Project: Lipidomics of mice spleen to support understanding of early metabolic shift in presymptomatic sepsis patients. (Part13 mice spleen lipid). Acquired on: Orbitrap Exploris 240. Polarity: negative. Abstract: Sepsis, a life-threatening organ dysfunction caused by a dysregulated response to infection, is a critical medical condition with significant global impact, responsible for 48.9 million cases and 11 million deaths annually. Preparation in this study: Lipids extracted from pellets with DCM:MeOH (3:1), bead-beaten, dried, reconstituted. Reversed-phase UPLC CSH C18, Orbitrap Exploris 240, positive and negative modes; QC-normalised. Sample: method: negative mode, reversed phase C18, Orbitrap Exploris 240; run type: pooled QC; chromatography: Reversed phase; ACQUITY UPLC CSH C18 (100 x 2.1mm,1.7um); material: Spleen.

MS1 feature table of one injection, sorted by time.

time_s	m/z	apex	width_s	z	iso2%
484	463.114	1.4e5	7	-	-
484	1084.130	1.4e5	14	-	-
484	365.884	1.2e5	16	-	-
484	1092.426	1.2e5	10	-	-
484	867.185	1.2e5	8	1	-
484	1081.115	1.1e5	11	-	-
485	297.047	6.9e5	9	-	-
485	240.059	5.9e5	8	-	-
485	1090.104	5.4e5	11	-	-
485	203.087	4.9e5	16	-	-
485	242.943	3.1e5	65	-	-
485	1071.179	2.9e5	10	1	90
485	507.121	2.4e5	8	-	-
485	1101.134	2.3e5	12	1	70
485	1064.225	2.3e5	11	-	-
485	996.199	2.0e5	9	1	-
485	298.047	2.0e5	7	-	-
485	1067.205	1.8e5	10	1	-
485	973.220	1.8e5	9	1	-
485	976.233	1.7e5	8	-	-
485	840.575	1.5e5	9	-	-
485	1078.106	1.3e5	13	1	-
485	987.211	1.2e5	7	-	-
485	1132.151	9.6e4	12	-	-
485	729.177	9.4e4	11	1	-
485	1059.103	9.4e4	5	-	-
485	320.886	8.9e4	48	-	-
485	224.027	3.7e5	8	-	-
485	966.103	1.9e5	12	1	89
485	1063.126	1.8e5	12	1	81
485	822.480	1.7e5	9	-	-
485	976.131	1.7e5	11	-	-
485	1134.149	1.4e5	15	1	-
485	201.071	1.3e5	9	-	-
485	1024.438	1.3e5	14	-	-
486	832.510	6.9e5	11	1	16
486	462.116	2.7e5	7	-	-
486	900.498	2.4e5	10	-	-
486	579.070	2.1e5	7	1	41
486	1030.455	1.4e5	7	1	-
486	862.490	1.1e5	7	-	-
486	848.543	1.1e5	9	-	-
486	1118.137	1.1e5	10	-	-
486	227.493	9.2e4	15	-	-
487	887.565	6.7e5	8	1	22
487	894.481	4.4e5	10	1	22
487	1179.162	1.1e5	11	-	-
487	848.486	9.4e4	13	-	-
487	962.468	2.5e5	10	1	-
487	977.130	1.4e5	12	1	-
488	203.074	1.8e5	13	-	-
488	901.501	1.0e5	11	-	-
489	865.591	5.2e5	9	1	-
489	927.562	2.5e5	9	1	-
489	743.051	1.5e5	8	-	-
489	933.578	1.5e5	9	-	-
489	796.598	4.0e5	9	-	-
489	736.550	1.9e5	6	-	-
489	861.183	1.8e5	7	1	-
489	958.533	1.6e5	14	-	-
489	982.088	1.2e5	4	1	73
489	970.097	1.1e5	14	-	-
489	931.110	1.1e5	5	-	-
490	892.172	2.7e5	9	1	-
490	960.053	1.3e5	6	1	-
490	958.063	1.0e5	12	1	-
490	849.561	9.2e4	9	1	-
490	815.178	6.7e5	8	1	70
490	859.185	2.4e5	7	-	-
490	995.548	1.9e5	7	1	-
490	653.088	1.5e5	6	1	54
490	800.612	1.5e5	9	-	-
490	787.575	1.4e5	9	-	-
490	876.158	1.3e5	10	-	-
490	671.099	1.3e5	8	-	-
490	744.226	1.3e5	7	-	-
490	850.482	1.1e5	7	-	-
490	867.595	9.7e4	9	-	-
490	811.126	9.3e4	7	-	-
491	860.185	2.3e5	7	-	-
491	930.112	1.4e5	7	-	-
491	934.583	1.0e5	7	-	-
492	790.558	2.7e5	5	-	-
492	845.476	1.3e5	11	-	-
492	830.582	3.8e5	14	-	-
492	782.494	2.7e5	10	1	-
492	875.158	2.3e5	12	-	-
493	912.453	1.3e5	10	-	-
493	964.551	9.5e4	7	1	-
494	922.577	1.2e5	8	-	-
494	717.517	9.0e4	8	-	-
494	568.089	4.3e5	6	-	-
494	569.086	2.6e5	7	1	-
494	878.550	1.1e5	7	-	-
494	1026.520	9.8e4	9	1	-
495	521.083	5.0e5	8	1	30
495	844.471	2.2e5	12	-	-
495	879.193	2.1e5	7	1	71
495	866.457	1.3e5	10	1	-
495	897.565	1.3e5	13	-	-
